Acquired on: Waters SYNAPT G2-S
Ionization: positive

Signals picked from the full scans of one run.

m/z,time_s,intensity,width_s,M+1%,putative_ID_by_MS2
288.2278,651,1.8e4,12,-,
758.2187,651,1.1e4,68,75,
160.1334,655,1.1e6,12,7,
296.0654,655,2.3e5,12,-,
101.0602,655,1.1e5,12,-,
236.9923,655,3.9e4,12,-,
276.1433,655,3.3e4,25,-,
542.0656,655,1.3e4,12,-,
376.1957,655,1.0e4,21,-,
302.1588,655,9.7e3,21,-,
258.1099,659,3.4e6,12,8,C8H21NO6P+
104.1075,659,1.7e6,12,5,
442.9640,659,1.9e5,25,9,
184.0734,659,1.6e5,12,-,
144.0658,659,9.4e4,16,-,
426.9898,659,1.8e4,12,-,
524.0560,659,1.6e4,16,-,
145.0614,659,1.5e4,12,-,
212.1278,659,1.3e4,17,-,
312.0587,659,1.0e4,12,-,
199.0711,659,1.0e4,30,-,
186.0765,659,9.8e3,12,-,
306.1543,664,1.1e6,14,-,
365.1045,664,1.5e5,17,14,
324.1283,664,6.8e4,17,12,
162.0762,664,4.5e4,17,-,
145.0498,664,4.3e4,17,-,
342.1383,664,3.9e4,17,-,
292.1023,664,3.8e4,14,-,
231.0973,664,2.9e4,17,-,
159.0766,664,2.8e4,21,-,
127.0391,664,1.6e4,14,-,
325.1122,664,1.6e4,14,-,
274.0915,664,1.6e4,26,-,
332.1460,664,9.6e3,30,-,
428.0354,664,9.6e3,25,-,
381.0785,667,7.1e5,21,13,
350.1801,667,1.6e5,12,-,
380.0943,667,1.1e5,17,-,
163.0606,667,1.7e4,30,-,
364.1204,667,1.6e4,17,-,
388.1724,667,1.5e4,17,20,
473.1321,667,1.1e4,17,-,
369.2121,672,8.9e4,17,19,
344.0846,672,8.3e4,17,-,
357.2124,672,6.7e4,21,18,
421.1205,672,1.8e4,26,-,
142.0501,672,1.2e4,17,-,
631.1470,672,1.1e4,26,27,
205.0817,672,1.1e4,26,-,
261.1447,676,5.2e6,17,-,C11H21N2O5+
348.0698,676,3.8e6,12,11,
136.0621,676,1.4e6,12,5,C5H6N5+
344.1461,676,1.8e5,14,-,
386.0251,676,1.7e5,17,-,
550.1253,676,7.3e4,14,-,
370.0514,676,3.6e4,16,-,
276.1911,676,2.1e4,17,-,
250.0928,676,1.5e4,30,-,
322.0648,676,1.0e4,17,-,
684.2001,676,9.4e3,68,62,
180.0882,681,7.4e5,12,-,C7H10N5O+
305.1094,681,6.9e4,16,-,
349.0992,681,5.9e4,16,-,
442.9636,681,4.6e4,17,-,
186.1059,681,1.4e4,30,-,
230.0956,681,1.2e4,30,-,
249.1438,681,1.0e4,16,-,
176.9930,685,1.4e4,17,-,
198.9742,688,7.0e4,12,-,
238.9666,688,4.2e4,12,-,
305.0840,688,9.9e3,21,-,
260.1714,693,7.8e4,12,-,
128.9541,697,5.4e5,22,1,
104.9928,697,2.6e5,17,-,
186.9954,697,1.9e5,17,-,
292.9591,697,1.4e5,17,-,
316.9203,697,1.1e5,22,6,
268.9980,697,1.1e5,12,-,
186.9120,697,5.8e4,17,-,
644.9310,697,4.8e4,12,-,
256.9793,697,4.5e4,14,-,
398.9229,697,4.1e4,22,-,
562.9282,697,3.8e4,12,-,
480.9256,697,3.6e4,22,-,
668.8921,697,3.5e4,12,-,
374.9619,697,3.3e4,12,-,
250.9489,697,3.3e4,22,-,
142.9484,697,3.2e4,17,-,
268.9145,697,2.9e4,17,-,
206.9405,697,2.8e4,14,-,
832.8973,697,2.7e4,12,-,
586.8893,697,2.7e4,17,-,
438.9151,697,2.7e4,22,-,
504.8864,697,2.4e4,22,-,
602.9204,697,2.1e4,17,-,
496.9567,697,2.0e4,17,-,
144.9278,697,1.9e4,26,-,
774.8542,697,1.9e4,22,-,
332.9512,697,1.8e4,17,-,
